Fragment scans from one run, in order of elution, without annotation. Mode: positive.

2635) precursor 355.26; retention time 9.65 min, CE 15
355.26 [89.84]
355.25 [66.16]
327.70 [37.94]
324.14 [37.94]
295.12 [25.85]
282.04 [37.06]
255.20 [25.00]
240.18 [28.44]
239.37 [31.03]
239.17 [29.32]
227.18 [65.87]
211.14 [31.88]
201.74 [27.59]
200.91 [32.74]
199.67 [24.13]
169.10 [28.44]
155.14 [37.94]
155.08 [33.62]
153.02 [33.62]
152.01 [29.32]
143.09 [25.61]
133.41 [34.47]
131.08 [100.00]
129.06 [32.76]
121.10 [30.18]
116.06 [26.73]
93.07 [36.82]
56.30 [40.53]

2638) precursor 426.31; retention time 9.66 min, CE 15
379.40 [5.47]
373.27 [17.40]
366.36 [5.37]
356.26 [17.21]
355.26 [100.00]
343.27 [5.37]
341.46 [17.90]
299.31 [7.26]
293.19 [6.76]
273.15 [5.67]
262.64 [4.77]
260.18 [7.55]
254.20 [9.05]
253.77 [4.67]
239.18 [10.00]
209.13 [7.35]
199.14 [6.76]
178.87 [5.27]
173.13 [5.76]
169.09 [6.86]
159.11 [23.02]
157.10 [14.11]
145.10 [5.84]
131.09 [10.44]
124.20 [6.46]
114.19 [5.27]
107.08 [6.19]
58.96 [12.13]

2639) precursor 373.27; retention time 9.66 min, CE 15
367.24 [14.73]
357.26 [14.73]
356.26 [31.98]
355.25 [100.00]
355.24 [13.21]
340.01 [14.31]
330.14 [15.58]
320.24 [14.73]
268.35 [15.15]
260.29 [16.42]
258.88 [20.62]
253.19 [14.31]
249.44 [21.04]
241.19 [14.73]
239.18 [12.21]
192.24 [25.24]
175.12 [15.99]
171.04 [12.21]
161.39 [16.83]
159.11 [17.81]
158.98 [25.68]
157.10 [30.30]
117.07 [17.68]
115.11 [14.73]
109.70 [19.78]
107.09 [31.15]
105.07 [29.03]
50.24 [16.42]

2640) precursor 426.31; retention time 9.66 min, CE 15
373.27 [9.56]
356.26 [24.44]
355.26 [100.00]
337.25 [7.32]
319.24 [8.69]
319.23 [4.07]
273.18 [5.73]
248.16 [3.90]
239.18 [13.92]
238.16 [3.99]
237.16 [3.97]
237.16 [3.91]
227.18 [4.87]
227.17 [5.43]
214.16 [5.87]
213.16 [10.90]
209.13 [11.65]
197.13 [3.81]
185.13 [4.06]
169.09 [7.03]
159.11 [11.02]
149.13 [4.64]
147.12 [5.29]
145.10 [10.95]
133.10 [4.36]
133.10 [3.99]
107.08 [10.21]
95.08 [4.50]

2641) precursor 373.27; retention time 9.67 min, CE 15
373.27 [29.05]
356.26 [40.23]
355.26 [100.00]
342.35 [18.43]
320.25 [14.53]
264.10 [18.99]
260.99 [18.43]
247.17 [24.02]
242.92 [16.20]
239.17 [15.64]
233.51 [20.67]
227.18 [17.87]
212.15 [20.12]
202.17 [17.87]
199.15 [29.05]
186.13 [14.61]
185.12 [17.87]
172.12 [25.71]
169.10 [15.03]
159.11 [25.71]
145.10 [35.74]
144.08 [18.43]
143.08 [14.53]
142.08 [20.67]
128.06 [24.02]
105.07 [21.23]
97.06 [19.56]
91.05 [17.87]

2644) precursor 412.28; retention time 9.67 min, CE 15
412.28 [66.11]
412.10 [55.08]
409.19 [39.82]
389.31 [53.37]
381.96 [36.43]
374.26 [35.60]
370.04 [42.38]
342.74 [34.74]
325.69 [56.74]
322.64 [46.58]
320.37 [38.13]
265.74 [45.75]
241.18 [34.74]
221.85 [36.43]
216.22 [38.99]
211.14 [50.00]
207.22 [77.10]
205.74 [55.08]
199.11 [34.74]
186.54 [38.13]
159.11 [34.74]
158.08 [66.89]
143.08 [81.35]
119.08 [39.82]
108.66 [59.28]
105.07 [51.66]
72.23 [63.53]
69.55 [100.00]

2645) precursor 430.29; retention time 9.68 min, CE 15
412.28 [100.00]
409.32 [22.63]
394.27 [34.30]
391.04 [30.66]
346.17 [33.57]
337.24 [83.94]
327.35 [31.40]
309.67 [27.00]
306.90 [24.08]
297.32 [21.90]
291.25 [37.23]
279.79 [24.08]
274.02 [24.82]
231.20 [37.23]
220.95 [27.00]
217.80 [41.60]
194.10 [28.47]
182.95 [24.08]
176.07 [35.03]
171.11 [33.57]
155.08 [28.47]
144.42 [34.30]
143.08 [45.26]
135.35 [24.82]
135.12 [47.44]
131.08 [25.54]
104.40 [26.27]
103.47 [35.03]

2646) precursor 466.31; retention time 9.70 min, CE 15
430.28 [12.65]
413.28 [16.15]
412.28 [55.62]
376.18 [12.65]
338.25 [21.24]
337.27 [12.65]
337.24 [100.00]
320.24 [16.94]
319.24 [26.03]
303.03 [15.52]
281.15 [13.84]
242.19 [18.14]
227.14 [21.01]
221.13 [13.60]
211.14 [19.09]
210.13 [15.99]
209.13 [24.34]
201.15 [15.27]
199.14 [15.27]
186.10 [16.94]
185.13 [13.84]
183.11 [12.65]
171.11 [14.09]
159.12 [20.04]
157.10 [29.10]
143.08 [16.71]
127.08 [18.62]
113.11 [12.41]

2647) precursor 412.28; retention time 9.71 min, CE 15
412.28 [100.00]
412.10 [31.62]
338.25 [20.40]
337.25 [44.09]
337.24 [23.71]
320.24 [16.35]
319.24 [33.69]
309.25 [24.15]
295.23 [19.27]
253.18 [14.97]
243.74 [11.23]
225.16 [25.63]
213.16 [36.40]
209.13 [22.46]
201.16 [11.05]
199.14 [30.88]
187.14 [21.90]
185.13 [20.02]
183.11 [28.08]
171.12 [13.84]
169.10 [12.01]
165.07 [17.59]
159.11 [21.30]
158.08 [20.21]
147.12 [11.40]
133.10 [10.91]
129.07 [11.98]
105.07 [25.66]

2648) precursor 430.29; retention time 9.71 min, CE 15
413.28 [15.20]
412.28 [100.00]
338.25 [31.05]
337.24 [70.65]
319.23 [50.78]
264.16 [23.54]
235.06 [15.30]
227.17 [17.42]
227.14 [23.30]
225.16 [18.12]
224.12 [12.71]
214.16 [12.24]
213.16 [28.25]
210.13 [35.06]
209.13 [60.25]
198.13 [16.71]
197.13 [33.42]
195.12 [16.47]
183.11 [25.88]
172.83 [12.47]
161.13 [17.42]
160.12 [14.83]
157.10 [26.83]
156.09 [12.19]
147.12 [17.65]
145.10 [18.33]
121.10 [12.71]
105.07 [18.91]

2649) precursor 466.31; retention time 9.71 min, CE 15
431.29 [14.06]
430.28 [16.67]
413.28 [55.32]
412.28 [100.00]
337.25 [32.20]
337.24 [12.22]
320.24 [19.30]
319.24 [31.86]
295.23 [12.82]
228.14 [12.56]
227.14 [25.95]
224.15 [15.75]
220.13 [15.55]
213.16 [20.06]
211.14 [20.35]
209.13 [21.00]
199.14 [11.81]
185.14 [13.28]
185.13 [12.07]
169.10 [25.22]
159.11 [21.36]
147.11 [12.93]
145.10 [12.56]
143.09 [15.55]
129.07 [12.66]
119.08 [20.35]
117.07 [13.68]
105.07 [12.18]

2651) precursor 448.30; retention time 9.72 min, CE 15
430.28 [42.41]
414.28 [23.84]
413.28 [68.70]
412.28 [100.00]
382.52 [25.44]
338.25 [39.99]
337.24 [63.43]
319.24 [47.97]
319.23 [36.40]
297.08 [25.44]
237.16 [33.13]
227.17 [26.66]
227.14 [30.30]
225.16 [27.08]
213.16 [63.43]
199.15 [28.83]
185.13 [24.24]
183.11 [34.72]
173.13 [25.05]
171.11 [28.69]
169.10 [41.60]
143.08 [24.65]
109.10 [41.60]
105.07 [23.02]
94.29 [22.62]
79.05 [27.51]
63.76 [28.69]
50.54 [22.62]

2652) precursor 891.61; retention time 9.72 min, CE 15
875.59 [8.33]
874.59 [6.60]
874.57 [4.77]
483.34 [3.19]
467.31 [22.16]
466.31 [53.03]
449.30 [6.85]
448.30 [35.91]
432.29 [3.62]
431.29 [21.20]
430.29 [66.06]
413.28 [29.91]
412.28 [100.00]
338.25 [8.34]
337.25 [19.71]
319.24 [8.00]

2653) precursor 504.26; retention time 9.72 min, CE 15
504.26 [100.00]
494.53 [4.23]
494.48 [1.63]
486.24 [4.13]
484.10 [2.88]
451.22 [2.69]
449.49 [1.83]
440.29 [3.17]
433.23 [1.73]
417.19 [4.04]
410.06 [3.07]
407.24 [1.63]
391.04 [6.17]
338.98 [2.50]
335.02 [1.63]
334.44 [2.11]
328.58 [1.73]
313.17 [2.11]
301.13 [2.31]
251.02 [1.54]
245.14 [1.61]
225.16 [2.50]
214.38 [2.50]
203.09 [1.63]
191.26 [1.54]
175.99 [1.83]
144.09 [2.50]
131.01 [1.73]

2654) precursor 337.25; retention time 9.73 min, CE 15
337.25 [20.89]
320.24 [16.11]
319.24 [14.61]
255.17 [10.80]
245.96 [12.93]
235.14 [8.51]
225.16 [10.27]
223.14 [8.79]
211.15 [11.69]
210.13 [16.47]
209.13 [100.00]
202.08 [7.97]
195.11 [18.31]
195.11 [7.42]
194.11 [9.91]
193.10 [15.22]
192.09 [7.43]
184.12 [11.33]
183.11 [14.16]
181.10 [18.87]
170.11 [11.51]
169.10 [11.36]
168.09 [11.69]
155.08 [18.27]
154.07 [9.91]
145.10 [16.47]
143.12 [7.26]
123.95 [7.43]

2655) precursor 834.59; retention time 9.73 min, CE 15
819.57 [3.05]
818.57 [10.03]
817.56 [9.89]
427.31 [6.53]
426.31 [6.38]
374.27 [11.08]
373.27 [44.56]
357.26 [4.66]
356.26 [24.61]
355.26 [100.00]
337.25 [4.25]
245.15 [3.69]

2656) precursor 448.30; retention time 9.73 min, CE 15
430.29 [14.10]
413.28 [24.19]
412.28 [100.00]
337.25 [51.76]
320.23 [9.56]
319.23 [40.53]
319.23 [10.08]
309.25 [13.48]
293.22 [8.15]
239.17 [19.92]
227.14 [36.62]
213.16 [20.84]
211.14 [17.08]
209.13 [48.27]
209.12 [10.84]
199.14 [13.07]
189.16 [8.67]
185.13 [12.40]
183.11 [12.60]
173.12 [11.19]
159.11 [13.20]
157.10 [18.51]
145.10 [22.64]
143.09 [26.00]
133.10 [16.04]
119.09 [13.00]
119.08 [19.12]
105.07 [12.81]

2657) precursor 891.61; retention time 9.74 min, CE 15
875.59 [8.92]
874.59 [6.06]
874.57 [4.17]
467.31 [17.02]
466.31 [67.04]
449.30 [9.30]
448.30 [34.55]
431.29 [18.97]
430.29 [75.63]
414.28 [5.06]
413.28 [30.52]
412.28 [100.00]
338.25 [6.01]
337.25 [23.89]
319.23 [5.61]
158.08 [3.06]

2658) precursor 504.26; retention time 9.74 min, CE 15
504.26 [100.00]
499.83 [1.15]
487.24 [1.51]
486.24 [3.20]
472.22 [1.21]
469.75 [1.33]
468.20 [0.97]
465.09 [1.57]
450.23 [1.03]
447.23 [2.42]
434.24 [1.21]
431.25 [1.75]
429.23 [2.35]
424.24 [1.51]
418.50 [2.60]
392.06 [1.63]
391.05 [1.57]
362.89 [2.29]
338.93 [1.15]
326.21 [1.69]
320.13 [1.21]
300.98 [1.33]
272.32 [0.91]
261.05 [1.39]
241.27 [1.99]
200.93 [1.39]
143.08 [0.91]
107.92 [0.91]

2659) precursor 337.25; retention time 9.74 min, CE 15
337.25 [24.69]
337.25 [59.67]
320.24 [18.01]
319.24 [30.83]
293.22 [20.83]
280.21 [11.76]
252.19 [17.49]
237.16 [11.25]
228.14 [10.41]
227.14 [22.91]
223.15 [11.87]
211.15 [10.03]
210.13 [11.04]
209.13 [100.00]
205.04 [14.99]
194.11 [13.12]
183.11 [11.46]
179.09 [22.90]
179.08 [13.12]
173.13 [9.58]
171.11 [19.20]
166.07 [11.63]
155.08 [23.54]
153.07 [12.71]
145.10 [10.00]
141.07 [15.62]
131.08 [10.62]
96.05 [11.25]

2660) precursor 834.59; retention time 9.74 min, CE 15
834.22 [3.22]
818.56 [9.88]
817.57 [7.44]
799.56 [3.77]
427.32 [6.69]
427.31 [3.41]
426.31 [14.66]
391.28 [3.21]
374.27 [12.54]
373.27 [49.05]
373.26 [22.30]
356.26 [29.39]
355.26 [100.00]
337.24 [4.48]
281.05 [5.18]

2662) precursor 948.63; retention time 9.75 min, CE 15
948.63 [5.20]
933.61 [6.60]
932.61 [25.54]
931.60 [33.86]
467.31 [9.45]
466.31 [44.04]
449.30 [9.27]
448.30 [25.32]
431.29 [18.57]
430.29 [65.82]
413.28 [27.39]
412.28 [100.00]
338.25 [5.23]
337.24 [17.43]
319.24 [6.16]

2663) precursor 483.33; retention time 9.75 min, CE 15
448.30 [4.03]
431.29 [8.63]
430.29 [20.36]
414.28 [4.91]
413.28 [33.57]
412.28 [100.00]
338.25 [13.85]
337.25 [40.36]
320.24 [6.48]
319.23 [22.42]
293.22 [3.47]
239.17 [4.06]
227.18 [5.60]
227.14 [6.72]
213.16 [8.32]
211.14 [6.11]
209.13 [19.04]
199.14 [5.79]
197.13 [3.50]
185.13 [3.31]
183.11 [4.70]
171.11 [4.80]
159.11 [4.06]
157.10 [5.60]
143.08 [3.51]
131.08 [3.15]
119.08 [3.12]
105.07 [3.05]

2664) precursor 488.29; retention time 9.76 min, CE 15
488.65 [1.16]
488.29 [100.00]
474.28 [0.99]
472.29 [1.59]
471.28 [4.17]
470.28 [10.09]
470.27 [2.95]
456.21 [0.86]
452.27 [1.32]
438.77 [0.76]
436.23 [1.16]
416.26 [0.83]
414.28 [0.92]
414.26 [4.97]
414.26 [1.55]
413.26 [6.09]
413.25 [4.02]
393.91 [1.09]
391.26 [1.26]
372.20 [1.39]
370.05 [1.09]
343.53 [1.49]
333.56 [2.58]
328.05 [0.73]
319.24 [0.83]
318.22 [0.96]
260.98 [1.26]
104.84 [1.09]

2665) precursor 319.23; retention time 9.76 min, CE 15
319.23 [100.00]
319.14 [9.20]
319.11 [8.89]
297.69 [9.20]
294.14 [7.67]
281.15 [14.42]
279.13 [10.13]
277.19 [10.74]
239.16 [7.98]
237.16 [19.02]
220.13 [9.81]
210.13 [15.58]
209.13 [24.23]
194.10 [11.35]
183.11 [16.56]
182.13 [11.35]
180.09 [7.89]
179.09 [13.22]
179.08 [9.78]
168.09 [11.35]
167.08 [14.11]
166.07 [7.79]
166.07 [11.24]
165.07 [11.04]
145.78 [8.59]
106.33 [10.43]
95.08 [9.12]
85.08 [12.27]

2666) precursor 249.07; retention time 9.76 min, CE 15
235.46 [93.21]
204.09 [100.00]
202.07 [62.11]
153.07 [89.75]
140.96 [51.76]
88.48 [58.69]

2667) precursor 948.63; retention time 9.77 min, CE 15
933.61 [9.55]
932.61 [27.86]
931.60 [34.81]
467.31 [12.34]
466.31 [41.19]
449.30 [8.92]
448.30 [29.37]
432.29 [3.45]
431.29 [19.82]
430.29 [62.79]
414.28 [3.78]
413.28 [31.74]
412.28 [100.00]
338.25 [4.22]
337.24 [21.42]
319.24 [6.99]

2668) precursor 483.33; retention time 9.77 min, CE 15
431.29 [5.90]
430.29 [21.67]
414.28 [3.77]
413.28 [25.29]
412.28 [100.00]
338.25 [14.32]
337.25 [38.53]
320.24 [5.67]
319.23 [20.51]
295.24 [3.37]
295.20 [3.08]
227.14 [9.71]
213.16 [7.50]
211.15 [6.15]
210.13 [3.51]
209.13 [17.77]
199.14 [7.04]
185.13 [4.46]
183.11 [3.71]
173.13 [3.10]
171.11 [3.25]
169.10 [4.12]
159.11 [6.60]
158.08 [3.42]
157.10 [5.97]
143.08 [3.09]
119.08 [3.88]
105.07 [5.04]

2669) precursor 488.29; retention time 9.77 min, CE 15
488.30 [27.03]
488.29 [100.00]
477.52 [2.29]
471.28 [8.74]
471.24 [1.94]
470.28 [2.70]
470.27 [1.35]
470.00 [1.12]
453.28 [1.73]
452.26 [3.31]
439.98 [2.65]
427.29 [1.38]
417.24 [0.97]
414.27 [1.27]
414.26 [4.55]
413.89 [0.97]
413.26 [11.53]
399.96 [2.75]
391.26 [1.12]
391.05 [3.62]
390.26 [3.62]
378.53 [1.73]
308.71 [1.43]
286.36 [1.17]
275.81 [1.53]
232.92 [1.58]
174.11 [1.02]
168.08 [1.79]

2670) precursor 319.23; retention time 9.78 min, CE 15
319.23 [92.43]
291.19 [22.16]
275.17 [18.36]
263.17 [26.59]
251.17 [18.99]
237.16 [13.29]
236.15 [18.99]
234.13 [13.29]
218.08 [13.93]
210.14 [21.30]
210.13 [42.31]
209.13 [100.00]
208.12 [21.52]
205.10 [20.90]
204.09 [14.56]
203.08 [20.26]
191.08 [14.50]
179.08 [89.26]
173.17 [16.47]
167.08 [16.37]
166.07 [18.36]
155.08 [18.24]
145.10 [12.66]
142.08 [15.01]
107.08 [31.03]
97.07 [19.63]
84.08 [14.56]
77.04 [19.52]

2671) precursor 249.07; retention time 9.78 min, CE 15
249.07 [48.22]
220.12 [100.00]
153.06 [44.51]
152.06 [25.95]
145.10 [48.22]
65.74 [38.94]

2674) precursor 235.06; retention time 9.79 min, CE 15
235.06 [42.21]
235.05 [82.23]
232.24 [51.12]
232.05 [60.01]
219.01 [66.65]
215.13 [31.10]
215.10 [64.45]
207.11 [66.65]
205.10 [93.31]
200.97 [35.55]
194.97 [75.54]
192.80 [66.65]
181.24 [37.77]
180.09 [68.90]
172.98 [62.21]
166.08 [33.33]
160.97 [77.78]
159.05 [93.31]
154.07 [42.21]
148.97 [60.01]
138.95 [35.55]
135.09 [33.33]
122.95 [100.00]
122.41 [48.88]
78.98 [86.67]
74.03 [31.10]

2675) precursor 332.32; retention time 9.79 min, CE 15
332.32 [100.00]
263.04 [10.12]
262.06 [4.56]
261.05 [8.84]
241.27 [5.42]
240.26 [43.19]
220.99 [6.70]
218.87 [4.56]
217.03 [5.13]
215.17 [5.70]
204.99 [4.70]
203.01 [5.70]
202.98 [7.41]
201.00 [6.27]
190.98 [5.42]
186.98 [4.85]
177.68 [10.26]
162.98 [10.84]
160.04 [4.85]
159.04 [6.13]
157.96 [5.84]
156.96 [8.12]
148.97 [7.27]
138.95 [32.93]
125.09 [5.99]
120.94 [6.84]
117.00 [5.56]
91.05 [11.97]

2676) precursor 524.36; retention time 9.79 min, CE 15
524.36 [26.39]
491.24 [26.39]
480.00 [20.84]
473.48 [36.11]
472.73 [100.00]
419.18 [27.78]
394.22 [80.57]
378.48 [31.93]
358.95 [23.61]
324.42 [25.00]
283.01 [22.22]
244.48 [25.00]
73.04 [45.83]

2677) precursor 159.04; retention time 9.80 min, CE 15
159.04 [59.67]
129.03 [41.94]
117.00 [100.00]
115.02 [99.85]
113.00 [88.72]
103.02 [27.42]
87.02 [87.01]
78.98 [46.78]
77.00 [45.17]
67.05 [29.03]

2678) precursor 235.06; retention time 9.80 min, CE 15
235.05 [47.68]
194.09 [23.07]
192.08 [24.61]
190.98 [88.82]
190.97 [43.24]
190.82 [33.84]
178.07 [30.76]
166.94 [49.22]
166.07 [50.78]
162.99 [100.00]
160.04 [41.53]
156.96 [64.60]
138.95 [50.78]
136.46 [49.22]
120.94 [24.61]
89.00 [36.45]
82.06 [23.07]
78.98 [30.76]
64.06 [39.99]

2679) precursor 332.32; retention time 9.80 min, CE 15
332.32 [100.00]
317.08 [4.62]
272.22 [5.71]
268.18 [3.94]
266.25 [8.70]
261.05 [13.60]
259.54 [4.62]
241.27 [6.12]
240.27 [8.89]
240.26 [63.82]
219.01 [10.33]
209.13 [4.35]
201.00 [4.93]
191.98 [6.06]
191.98 [12.45]
190.98 [5.95]
177.00 [5.58]
166.95 [6.26]
163.88 [4.49]
156.96 [5.00]
156.96 [4.25]
154.98 [4.62]
138.95 [40.87]
122.95 [14.69]
122.28 [6.52]
92.06 [4.76]
91.05 [30.05]
78.98 [6.09]

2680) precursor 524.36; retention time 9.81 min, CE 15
524.36 [35.30]
522.59 [55.86]
506.55 [45.58]
504.77 [100.00]
495.00 [38.23]
490.05 [25.00]
487.87 [91.16]
476.86 [70.61]
464.77 [30.88]
452.62 [29.42]
410.26 [26.46]
340.84 [26.46]
334.92 [22.06]
311.61 [26.46]
265.12 [27.93]
87.09 [23.54]
70.95 [32.35]

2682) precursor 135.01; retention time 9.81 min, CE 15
132.68 [24.44]
125.00 [16.66]
124.64 [33.33]
121.38 [26.66]
119.55 [32.20]
118.63 [28.88]
116.79 [31.10]
94.96 [21.11]
93.44 [25.56]
90.94 [100.00]
88.11 [16.66]
87.95 [21.11]
87.35 [17.77]
87.08 [16.66]
78.99 [28.88]
71.69 [21.11]
71.47 [20.92]
69.26 [47.78]
67.12 [33.23]
65.76 [92.24]
65.51 [82.23]
62.04 [55.57]
60.57 [21.11]
51.79 [19.80]

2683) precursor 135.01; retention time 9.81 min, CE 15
109.08 [42.85]
102.02 [58.94]
62.99 [32.13]
61.48 [100.00]
52.78 [35.69]

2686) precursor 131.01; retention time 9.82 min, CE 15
123.80 [86.77]
122.00 [33.94]
119.29 [47.17]
117.90 [26.39]
116.35 [52.64]
116.30 [100.00]
111.03 [64.11]
107.76 [47.17]
95.58 [45.26]
88.20 [39.38]
87.06 [73.58]
86.07 [30.18]
78.62 [71.68]
76.80 [77.39]
75.66 [82.96]
70.77 [43.38]
68.73 [56.30]
66.07 [60.35]
59.69 [35.84]
57.09 [49.02]
53.17 [73.58]
51.60 [73.58]

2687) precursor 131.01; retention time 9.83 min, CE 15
118.63 [100.00]

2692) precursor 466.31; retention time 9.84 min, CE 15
412.28 [100.00]
401.64 [50.88]
328.18 [33.91]
319.24 [54.93]
309.14 [90.48]
265.20 [39.58]
259.11 [37.96]
252.23 [35.55]
249.08 [40.38]
246.85 [33.11]
225.25 [64.60]
220.48 [33.11]
216.62 [34.74]
210.77 [33.91]
197.32 [32.30]
195.44 [50.88]
188.45 [50.88]
158.13 [88.04]
158.08 [37.16]
151.50 [37.96]
141.05 [67.04]
128.72 [62.99]
128.31 [46.85]
122.26 [41.19]
85.09 [59.77]
82.02 [32.30]
70.95 [52.49]
57.65 [32.30]

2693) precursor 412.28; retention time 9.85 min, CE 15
412.27 [100.00]
412.11 [19.79]
412.10 [23.51]
369.89 [14.99]
347.41 [18.85]
337.25 [39.16]
320.50 [15.47]
320.24 [22.24]
296.23 [14.01]
242.19 [14.01]
227.17 [17.41]
210.11 [15.47]
205.15 [14.50]
198.92 [22.24]
198.11 [16.43]
192.97 [14.98]
187.10 [31.15]
185.13 [31.91]
175.14 [15.47]
158.08 [14.01]
146.10 [14.99]
143.08 [16.92]
132.08 [23.21]
117.00 [14.50]
79.05 [13.54]
72.90 [19.34]
60.32 [14.50]
56.28 [19.34]

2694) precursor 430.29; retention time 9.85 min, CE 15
430.11 [75.29]
382.35 [34.57]
351.82 [92.58]
338.37 [30.86]
337.25 [64.21]
331.23 [34.57]
320.24 [43.21]
319.23 [30.86]
286.94 [59.28]
258.93 [32.10]
244.17 [62.94]
238.10 [35.79]
209.12 [32.10]
201.16 [48.14]
200.91 [100.00]
183.11 [49.39]
177.12 [32.10]
172.12 [49.39]
170.10 [39.50]
165.23 [65.43]
160.25 [35.79]
149.46 [54.30]
144.09 [30.86]
140.97 [39.50]
119.08 [49.39]
117.07 [29.30]
115.70 [34.57]
107.08 [27.15]

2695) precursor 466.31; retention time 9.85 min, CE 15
450.27 [36.04]
413.28 [33.69]
412.28 [36.04]
398.90 [41.87]
391.05 [38.38]
377.91 [31.40]
364.85 [50.00]
338.24 [32.57]
337.25 [100.00]
334.91 [39.53]
328.97 [29.08]
328.17 [31.40]
326.65 [33.72]
313.64 [43.02]
280.88 [82.57]
276.16 [47.68]
258.55 [60.45]
251.12 [33.72]
243.17 [31.40]
233.02 [68.60]
227.17 [31.40]
221.38 [68.60]
219.00 [68.60]
201.16 [30.22]
158.11 [34.89]
133.10 [27.91]
125.11 [41.87]
120.93 [27.91]

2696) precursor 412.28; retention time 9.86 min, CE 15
412.28 [21.37]
412.08 [14.50]
392.55 [22.13]
338.24 [15.27]
337.25 [100.00]
319.24 [15.27]
319.04 [14.50]
318.90 [19.85]
309.21 [35.11]
298.22 [27.49]
272.93 [22.90]
267.17 [23.67]
258.93 [16.80]
250.16 [20.61]
238.98 [21.37]
227.17 [17.48]
227.14 [17.55]
209.13 [14.50]
199.14 [13.75]
198.92 [19.08]
175.11 [40.45]
161.09 [25.20]
159.11 [55.71]
131.08 [33.59]
130.32 [33.59]
115.05 [15.04]
105.07 [12.98]
67.06 [19.85]

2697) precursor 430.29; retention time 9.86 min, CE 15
425.34 [41.82]
412.28 [98.19]
410.50 [36.35]
377.06 [34.55]
372.00 [65.48]
358.61 [65.48]
340.29 [41.82]
319.24 [43.63]
306.53 [47.27]
279.98 [34.55]
244.92 [39.99]
232.92 [43.63]
227.17 [43.63]
213.16 [32.74]
209.12 [50.93]
199.15 [38.18]
198.93 [32.74]
187.14 [60.01]
186.11 [32.74]
163.07 [38.18]
157.10 [50.93]
138.95 [79.98]
135.09 [72.71]
123.11 [100.00]
107.05 [55.96]
105.61 [41.82]
105.07 [50.93]
81.07 [34.55]

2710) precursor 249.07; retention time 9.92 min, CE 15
243.07 [37.52]
235.06 [62.50]
231.54 [43.77]
203.73 [42.21]
201.94 [37.35]
201.00 [56.25]
197.70 [56.25]
179.81 [31.25]
177.00 [64.06]
173.30 [59.38]
170.13 [50.00]
161.46 [37.52]
141.07 [45.34]
136.20 [73.49]
134.09 [35.67]
133.48 [37.30]
131.01 [62.50]
122.85 [29.69]
101.69 [87.55]
92.94 [57.81]
91.72 [75.05]
90.23 [40.65]
90.20 [64.06]
79.80 [100.00]
69.69 [44.65]
67.64 [54.69]
59.23 [50.00]
58.54 [67.19]

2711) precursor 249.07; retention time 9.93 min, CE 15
216.97 [41.67]
206.80 [100.00]
193.88 [69.43]
175.71 [96.92]
133.63 [72.22]
132.32 [41.67]
98.90 [47.22]
93.79 [91.65]
55.28 [38.89]

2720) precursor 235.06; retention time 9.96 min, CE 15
235.05 [79.69]
198.44 [40.65]
196.08 [27.64]
193.96 [40.65]
166.94 [27.64]
164.56 [29.27]
158.06 [24.39]
156.96 [34.16]
141.96 [26.03]
140.97 [52.05]
138.95 [28.44]
138.95 [100.00]
127.14 [27.64]
122.96 [24.39]
104.94 [66.65]
103.02 [38.89]
100.53 [24.39]
87.09 [44.87]
87.03 [24.39]
80.98 [45.53]
78.72 [55.27]
58.34 [48.78]

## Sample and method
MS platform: Waters SYNAPT G2-S
